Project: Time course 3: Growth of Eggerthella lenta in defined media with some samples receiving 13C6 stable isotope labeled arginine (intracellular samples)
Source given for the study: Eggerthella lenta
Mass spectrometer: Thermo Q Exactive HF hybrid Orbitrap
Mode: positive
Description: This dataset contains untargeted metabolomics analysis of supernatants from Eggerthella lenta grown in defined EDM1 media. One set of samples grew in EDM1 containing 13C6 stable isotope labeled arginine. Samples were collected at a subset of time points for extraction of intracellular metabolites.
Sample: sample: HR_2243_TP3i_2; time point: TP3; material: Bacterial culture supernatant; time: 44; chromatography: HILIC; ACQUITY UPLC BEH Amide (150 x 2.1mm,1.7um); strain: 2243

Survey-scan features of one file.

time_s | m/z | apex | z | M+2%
356 | 145.069 | 4.8e4 | - | -
357 | 314.181 | 1.6e5 | 1 | -
357 | 214.116 | 1.2e5 | - | -
357 | 162.096 | 7.3e4 | - | -
357 | 90.055 | 4.3e5 | - | -
357 | 170.129 | 9.0e4 | - | -
357 | 154.109 | 6.3e4 | - | -
357 | 106.050 | 4.8e4 | - | -
358 | 75.100 | 3.4e5 | - | -
358 | 197.168 | 7.9e4 | - | -
358 | 60.065 | 2.5e5 | - | -
358 | 73.076 | 2.4e5 | - | -
358 | 172.119 | 7.5e4 | - | -
358 | 231.130 | 7.2e4 | - | -
358 | 184.181 | 4.6e4 | - | -
359 | 198.196 | 8.7e4 | - | -
360 | 77.039 | 6.5e5 | - | -
360 | 152.048 | 7.9e4 | - | -
360 | 226.090 | 7.7e4 | - | -
360 | 106.086 | 7.3e4 | - | -
360 | 196.187 | 5.9e4 | - | -
361 | 214.109 | 3.4e5 | - | -
361 | 214.148 | 3.3e5 | - | -
361 | 214.119 | 1.1e5 | - | -
362 | 198.177 | 2.6e5 | - | -
362 | 213.976 | 4.3e4 | - | -
362 | 196.156 | 1.0e5 | - | -
362 | 107.070 | 9.7e4 | - | -
363 | 215.105 | 1.2e5 | - | -
363 | 273.207 | 8.0e4 | - | -
363 | 219.048 | 6.6e4 | - | -
363 | 228.161 | 5.2e4 | - | -
363 | 214.036 | 1.8e5 | - | -
363 | 265.178 | 8.6e4 | - | -
363 | 213.207 | 8.0e4 | - | -
363 | 214.051 | 6.0e4 | - | -
363 | 74.094 | 5.4e4 | - | -
363 | 213.868 | 4.3e4 | - | -
364 | 118.069 | 4.4e4 | - | -
365 | 224.128 | 2.4e5 | - | -
365 | 215.109 | 5.8e4 | - | -
365 | 158.019 | 5.2e4 | - | -
365 | 214.130 | 7.9e4 | - | -
365 | 214.047 | 7.0e4 | - | -
365 | 214.138 | 5.8e4 | - | -
366 | 90.091 | 2.4e5 | - | -
367 | 88.076 | 2.7e5 | - | -
367 | 213.213 | 1.4e5 | - | -
367 | 197.169 | 7.4e4 | - | -
367 | 231.130 | 6.9e4 | - | -
367 | 124.087 | 3.0e5 | - | -
367 | 214.972 | 1.6e5 | - | -
367 | 119.086 | 6.4e4 | - | -
367 | 277.860 | 4.9e4 | - | -
367 | 78.042 | 4.5e4 | - | -
368 | 362.759 | 1.9e5 | 2 | -
368 | 242.177 | 1.3e5 | - | -
368 | 260.151 | 4.9e4 | - | -
369 | 60.056 | 4.2e5 | - | -
369 | 214.127 | 7.3e4 | - | -
369 | 72.081 | 7.3e5 | - | -
369 | 384.773 | 7.0e5 | 2 | -
369 | 77.039 | 5.9e5 | - | -
369 | 198.177 | 2.1e5 | - | -
369 | 256.851 | 2.0e5 | 3 | -
369 | 214.122 | 1.0e5 | - | -
369 | 140.090 | 9.2e4 | - | -
369 | 214.055 | 8.4e4 | - | -
369 | 336.568 | 6.6e4 | - | -
369 | 504.349 | 5.6e4 | - | -
369 | 209.946 | 5.5e4 | - | -
369 | 106.050 | 5.3e4 | - | -
369 | 213.975 | 4.6e4 | - | -
370 | 351.244 | 3.4e5 | 3 | -
370 | 526.362 | 1.9e5 | 2 | -
370 | 119.092 | 1.4e5 | - | -
370 | 102.085 | 1.3e5 | - | -
370 | 98.071 | 5.7e4 | - | -
371 | 216.160 | 1.1e5 | - | -
371 | 121.092 | 5.7e4 | - | -
371 | 221.170 | 5.7e5 | 2 | -
371 | 215.103 | 1.4e5 | - | -
371 | 137.046 | 8.5e4 | - | -
371 | 231.127 | 6.1e4 | - | -
371 | 355.877 | 5.8e4 | - | -
371 | 118.069 | 5.1e4 | - | -
371 | 78.042 | 4.8e4 | - | -
371 | 118.069 | 4.4e4 | - | -
372 | 196.161 | 1.7e5 | - | -
372 | 430.961 | 5.4e4 | - | -
372 | 62.056 | 1.2e5 | - | -
372 | 136.022 | 5.8e4 | - | -
372 | 334.479 | 4.7e4 | - | -
373 | 214.074 | 5.1e5 | 1 | -
373 | 214.034 | 2.6e5 | - | -
373 | 445.636 | 1.3e5 | 3 | -
373 | 485.359 | 1.1e5 | 1 | -
373 | 196.156 | 9.8e4 | - | -
373 | 334.730 | 5.6e4 | - | -
374 | 95.049 | 2.0e5 | - | -
